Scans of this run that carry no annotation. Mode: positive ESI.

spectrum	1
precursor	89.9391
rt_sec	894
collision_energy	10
# m/z|I
79.3475|1.000
74.1807|1.000
71.9658|0.934
70.1956|1.000
51.3336|0.934

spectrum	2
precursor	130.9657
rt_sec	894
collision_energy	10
# m/z|I
108.3480|0.652
102.0533|0.826
92.2163|0.652
73.1791|0.783
72.5243|0.652
66.5655|0.652
65.9849|1.000
64.3101|0.609
63.9137|0.609
62.1112|0.646

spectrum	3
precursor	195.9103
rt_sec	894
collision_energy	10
# m/z|I
184.9694|0.608
154.2808|0.652
134.9457|0.652
123.3955|0.608
71.4731|1.000
58.4234|0.695
56.8629|0.608

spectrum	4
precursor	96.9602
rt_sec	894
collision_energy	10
# m/z|I
94.2657|0.667
76.6061|1.000
75.0877|0.625
59.5868|0.625
53.9761|0.583

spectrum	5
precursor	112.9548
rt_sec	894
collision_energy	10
# m/z|I
108.8014|1.000
83.1623|1.000
71.9103|0.938
69.5831|0.924
67.1286|0.875
65.1338|0.875

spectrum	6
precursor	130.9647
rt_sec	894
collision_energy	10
# m/z|I
116.1529|0.385
109.9115|0.820
107.8568|0.359
89.9395|1.000

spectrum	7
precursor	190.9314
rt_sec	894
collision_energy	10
# m/z|I
156.8579|0.933
92.9510|1.000
82.9575|1.000
71.0412|1.000
69.0427|1.000

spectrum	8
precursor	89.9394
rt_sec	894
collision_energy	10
# m/z|I
74.8549|1.000
65.7401|1.000

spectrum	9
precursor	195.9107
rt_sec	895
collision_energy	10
# m/z|I
140.5451|0.428
120.9497|0.454
113.9626|0.600
96.9580|1.000
90.3463|0.428
66.5961|0.400
58.7027|0.428
50.3527|0.400

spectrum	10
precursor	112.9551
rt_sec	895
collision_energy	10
# m/z|I
99.2727|0.667
78.9253|1.000
67.6228|0.667

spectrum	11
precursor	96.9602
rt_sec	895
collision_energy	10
# m/z|I
84.4370|1.000
68.7127|0.934
68.4304|0.934
53.9633|0.934

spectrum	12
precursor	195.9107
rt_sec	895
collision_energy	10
# m/z|I
167.9818|0.700
156.9569|0.750
139.0771|0.744
96.9549|1.000
75.9756|0.700
69.0446|0.700

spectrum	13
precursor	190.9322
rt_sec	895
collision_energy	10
# m/z|I
186.4167|0.438
158.4519|0.656
153.9480|1.000
74.4075|0.469
69.6899|0.438
61.2728|0.438

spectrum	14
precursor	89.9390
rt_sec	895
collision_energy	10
# m/z|I
67.2496|1.000
50.9200|0.938

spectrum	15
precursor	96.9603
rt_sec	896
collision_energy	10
# m/z|I
79.3195|0.875
77.7739|1.000
70.9875|1.000

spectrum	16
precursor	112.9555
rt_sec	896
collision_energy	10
# m/z|I
69.8898|1.000

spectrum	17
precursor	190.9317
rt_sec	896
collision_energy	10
# m/z|I
145.8132|0.833
106.3914|0.833
88.5563|0.889
78.7347|1.000
72.2059|0.833
55.5888|0.833

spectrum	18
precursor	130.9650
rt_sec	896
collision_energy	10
# m/z|I
101.5109|0.790
96.0070|0.947
91.4478|0.947
88.7168|0.790
88.4926|0.737
85.8263|0.790
83.2362|0.772
74.2492|0.842
71.9103|0.737
71.5241|0.790
67.0559|1.000

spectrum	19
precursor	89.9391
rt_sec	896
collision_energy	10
# m/z|I
85.8948|0.934
78.3516|1.000
78.0980|0.934
64.1744|0.934
50.4693|1.000

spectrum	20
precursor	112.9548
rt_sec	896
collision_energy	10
# m/z|I
85.0533|0.824
82.6679|0.824
67.2833|0.882
66.5213|0.824
64.8026|1.000

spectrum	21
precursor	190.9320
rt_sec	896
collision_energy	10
# m/z|I
186.9422|0.824
179.0726|0.941
132.9031|1.000
125.1301|0.824
93.8592|0.941
52.9026|0.941

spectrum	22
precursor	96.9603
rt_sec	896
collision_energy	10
# m/z|I
71.2963|0.938
64.9782|1.000
59.6924|0.938
56.1595|0.938

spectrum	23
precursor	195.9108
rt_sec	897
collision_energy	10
# m/z|I
182.9390|0.342
161.8189|0.780
155.9738|1.000
122.9147|0.463
85.9576|0.454
82.9841|0.342
71.9946|0.342
70.0233|0.342
55.0312|0.355

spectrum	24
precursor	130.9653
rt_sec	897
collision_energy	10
# m/z|I
119.2756|1.000
114.8287|0.938
69.4229|1.000
57.6160|0.875
52.0446|0.938

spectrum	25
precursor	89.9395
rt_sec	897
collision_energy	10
# m/z|I
87.0863|0.790
71.4976|0.842
71.2631|0.737
67.2926|0.842
64.2437|1.000
60.3537|0.788
56.6908|0.842

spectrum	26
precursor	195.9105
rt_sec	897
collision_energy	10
# m/z|I
125.9829|1.000
116.8736|0.560
99.1302|0.560
87.1002|0.640

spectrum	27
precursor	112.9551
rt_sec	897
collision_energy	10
# m/z|I
97.7400|0.750
82.0105|0.700
80.8467|1.000
77.7781|0.750

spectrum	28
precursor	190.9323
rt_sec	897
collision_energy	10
# m/z|I
177.6747|0.395
170.9134|1.000
168.7720|0.474
138.3103|0.474
133.6898|0.368
122.2076|0.395
113.6701|0.395
99.8231|0.395
99.3283|0.368
81.3228|0.395
80.9448|0.974
80.1406|0.421
72.3594|0.395
68.4921|0.395
65.8235|0.368
63.8913|0.395
56.1297|0.395

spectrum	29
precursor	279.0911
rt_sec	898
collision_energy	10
# m/z|I
279.0921|0.730
266.1391|0.250
238.8971|0.500
228.9890|0.250
202.0493|0.911
200.8583|0.268
196.8532|0.589
173.0499|0.338
134.0970|1.000
121.1478|0.268
112.9226|0.339
109.0144|0.268
99.0951|0.268
95.9595|0.250
81.9745|0.268
73.9852|0.268

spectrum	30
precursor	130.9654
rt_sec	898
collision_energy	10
# m/z|I
105.6443|0.714
90.0661|0.667
84.7895|0.667
82.5199|1.000
78.9132|0.762
71.6773|0.714
69.0855|0.667
50.6283|0.667

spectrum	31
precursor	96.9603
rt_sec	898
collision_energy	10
# m/z|I
91.5823|1.000
81.3960|0.931
79.7424|0.875
76.6799|0.938
72.6553|0.875
67.8009|0.938
65.5248|0.938
61.8498|1.000
52.5946|0.938

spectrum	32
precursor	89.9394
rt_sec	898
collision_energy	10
# m/z|I
84.2521|0.875
74.2869|0.875
70.2392|0.938
69.0973|0.875
65.4923|0.875
61.6849|1.000
60.3220|1.000
57.4411|0.875
53.4888|1.000

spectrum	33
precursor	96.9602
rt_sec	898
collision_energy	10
# m/z|I
83.7552|1.000
71.3877|0.938
55.9332|0.975
53.9938|0.938

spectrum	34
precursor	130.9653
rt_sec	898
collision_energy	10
# m/z|I
109.6768|0.823
93.5145|1.000
81.8707|0.882
81.2127|0.854
71.9269|0.823
65.7310|0.882
59.1229|0.823

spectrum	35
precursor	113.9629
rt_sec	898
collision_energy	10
# m/z|I
108.7962|0.933
92.3539|1.000
87.9064|1.000
87.5818|1.000
77.1834|1.000
71.6677|0.933

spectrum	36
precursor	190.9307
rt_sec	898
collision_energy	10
# m/z|I
164.7741|0.938
161.4025|0.938
106.6155|0.938
103.3087|1.000
80.7565|0.875
78.6080|0.938
78.2487|1.000

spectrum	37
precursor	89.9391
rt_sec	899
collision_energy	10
# m/z|I
65.8447|1.000
61.9653|1.000
50.5317|1.000

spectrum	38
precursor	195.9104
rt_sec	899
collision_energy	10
# m/z|I
186.7749|0.333
117.9338|1.000
94.9592|0.357
88.9279|0.333
86.9870|0.333

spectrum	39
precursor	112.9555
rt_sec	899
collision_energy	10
# m/z|I
108.8601|0.933
107.1352|0.933
77.0512|1.000
53.6817|1.000

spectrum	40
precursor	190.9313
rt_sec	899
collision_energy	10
# m/z|I
180.2018|0.875
178.7342|0.938
164.4160|0.938
118.3133|0.938
107.4087|0.938
106.2953|0.875
93.7894|1.000
83.9414|0.875
80.5760|1.000
64.7997|0.938
57.5099|1.000

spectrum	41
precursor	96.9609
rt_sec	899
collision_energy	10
# m/z|I
81.1557|1.000

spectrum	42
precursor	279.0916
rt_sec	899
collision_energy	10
# m/z|I
279.0948|1.000
241.7872|0.094
203.0670|0.337
202.0460|0.088
201.0439|0.837
187.8792|0.119
184.0468|0.250
175.8746|0.131
173.0483|0.337
132.8308|0.100
119.1444|0.106
71.8936|0.100
62.8888|0.094

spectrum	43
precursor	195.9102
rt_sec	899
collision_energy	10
# m/z|I
136.9093|0.737
130.9273|0.884
125.1411|0.842
121.9034|0.790
116.9262|1.000
113.0007|0.737
95.0253|0.783
91.9801|0.947
89.0723|0.737
84.0987|0.737

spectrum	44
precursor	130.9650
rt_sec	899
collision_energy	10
# m/z|I
86.7303|1.000
66.1572|0.778
59.3037|0.889

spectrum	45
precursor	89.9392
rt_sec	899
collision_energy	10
# m/z|I
66.4099|0.778
62.8282|1.000

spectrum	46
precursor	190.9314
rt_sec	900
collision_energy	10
# m/z|I
145.1223|0.803
76.9532|0.918
74.0873|1.000
54.9999|0.861

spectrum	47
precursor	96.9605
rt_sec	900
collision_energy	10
# m/z|I
94.3557|0.938
86.8484|0.875
82.8358|1.000
76.9639|0.938
74.7989|0.938
68.9902|0.875

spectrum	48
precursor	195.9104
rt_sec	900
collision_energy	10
# m/z|I
189.7450|0.343
129.7616|0.367
120.9522|1.000
90.3159|0.367
81.0711|0.391
76.3053|0.367
66.9184|0.343

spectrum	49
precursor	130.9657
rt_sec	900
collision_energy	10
# m/z|I
107.1340|0.934
74.6830|0.934
72.1811|1.000

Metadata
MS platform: Waters SYNAPT G2-S
